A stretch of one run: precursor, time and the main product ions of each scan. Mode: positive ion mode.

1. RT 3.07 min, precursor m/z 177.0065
95.008 100
104.013 48
96.006 27
86.002 25
117.003 20
116.005 19
86.996 17
105.014 13
118.001 12
76.999 10
126.010 10
125.011 10
87.995 9
147.005 9
97.003 9
107.000 7
108.996 5
146.007 4
99.006 4
98.001 4

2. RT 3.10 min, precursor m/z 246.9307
159.007 100
186.929 81
171.905 63
168.919 53
187.002 44
153.895 41
143.013 36
90.903 25
143.985 25
125.000 22
168.990 20
140.996 17
189.914 16
108.913 13
158.985 10
157.012 9
165.942 8
204.936 8
173.903 6
145.093 4
74.928 4
187.068 4
124.088 4
229.129 4
232.037 4
142.009 3
146.908 3
116.056 3

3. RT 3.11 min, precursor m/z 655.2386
79.020 100
499.197 20
147.045 19
319.099 18
577.230 18
559.240 14
167.087 13
195.114 12
209.098 12
409.167 12
441.157 11
545.202 11
481.185 11
421.169 11
317.120 10
326.139 10
467.178 10
337.163 10
237.091 10
409.130 10
119.085 10
351.132 10
269.124 9
307.133 9
199.107 9
449.169 9
237.131 9
299.122 9

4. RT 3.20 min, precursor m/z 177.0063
95.009 100
104.014 38
96.005 28
116.005 23
86.003 23
86.994 14
117.004 12
108.997 11
105.012 11
118.000 10
76.998 9
126.008 8
91.055 7
147.006 6
97.003 6
125.011 6
87.997 5
95.119 4
77.990 4

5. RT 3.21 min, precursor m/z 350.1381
294.078 100
350.142 37
238.086 32
266.077 30
292.066 18
295.070 14
248.078 10
215.150 10
251.059 9
133.069 9
334.097 9
236.056 8
95.085 7
209.082 7
280.060 7
117.069 6
132.036 6
73.063 6
282.081 6
133.100 6
291.066 6
280.950 6
265.080 6
250.043 6
278.047 5
318.054 5
294.994 5
189.068 5

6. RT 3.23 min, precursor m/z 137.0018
95.998 100
95.009 96
86.992 56
86.004 41
77.987 36
104.014 35
116.005 28
125.009 9
107.987 6
97.004 5
76.997 5
78.993 5
87.929 5
77.016 4
108.015 4
119.020 3
74.013 3
128.958 3
89.977 3

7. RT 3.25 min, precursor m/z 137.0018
95.009 100
95.999 84
86.992 72
104.014 66
86.004 26
125.011 16
77.986 15
87.998 9
116.004 8
97.002 6
87.931 5
107.001 5
91.968 5
73.982 4
78.012 3
71.006 3

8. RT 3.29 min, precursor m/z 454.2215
382.167 100
352.121 23
383.168 19
454.226 15
282.075 10
324.088 8
298.069 7
270.078 6
366.133 4
325.085 4
394.211 3

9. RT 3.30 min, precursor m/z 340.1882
340.190 100
103.952 14
271.123 13
296.010 9
337.014 9
323.248 8
197.974 8
305.086 7
258.189 7
116.058 7
227.114 6
279.980 6
298.967 6
139.002 6
201.071 6
148.989 6
310.071 5
79.020 5
123.956 5
238.063 5
256.067 4
201.968 4
115.022 4
238.147 4
209.113 3
197.015 3
191.111 3
309.093 3

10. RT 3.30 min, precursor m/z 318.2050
180.986 100
142.066 94
242.155 80
162.977 79
171.068 79
84.960 71
102.970 63
198.127 62
186.090 60
158.061 56
182.096 37
130.065 35
194.097 33
268.173 29
169.087 28
170.100 28
243.162 27
143.070 26
173.084 26
160.081 22
198.090 22
184.110 21
156.082 20
218.080 20
183.102 19
259.003 19
212.106 18
170.060 18

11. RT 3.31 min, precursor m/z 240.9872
84.960 100
180.986 72
162.974 51
102.969 44
186.092 17
198.995 17
142.066 13
156.084 12
130.067 12
120.982 11
174.089 11
138.991 10
93.020 10
227.044 10
115.057 9
170.056 9
106.951 8
123.138 7
162.009 7
160.915 6
140.005 6
146.059 6
173.087 6
200.005 6
144.077 5
132.084 5
219.050 5
180.082 5

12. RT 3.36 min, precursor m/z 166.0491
121.030 100
86.007 17
109.011 15
100.002 13
95.001 8
78.997 8
150.958 7
73.982 7
96.022 6
83.044 5
124.988 5
126.965 5
108.961 5
106.976 5
70.958 4
122.035 4
98.967 4
111.004 4
134.904 4
134.922 4
72.935 3
72.983 3

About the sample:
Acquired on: Maxis II HD Bruker q-TOF
Preparation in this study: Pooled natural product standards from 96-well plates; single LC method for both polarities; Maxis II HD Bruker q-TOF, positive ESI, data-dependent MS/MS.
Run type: standard
Title: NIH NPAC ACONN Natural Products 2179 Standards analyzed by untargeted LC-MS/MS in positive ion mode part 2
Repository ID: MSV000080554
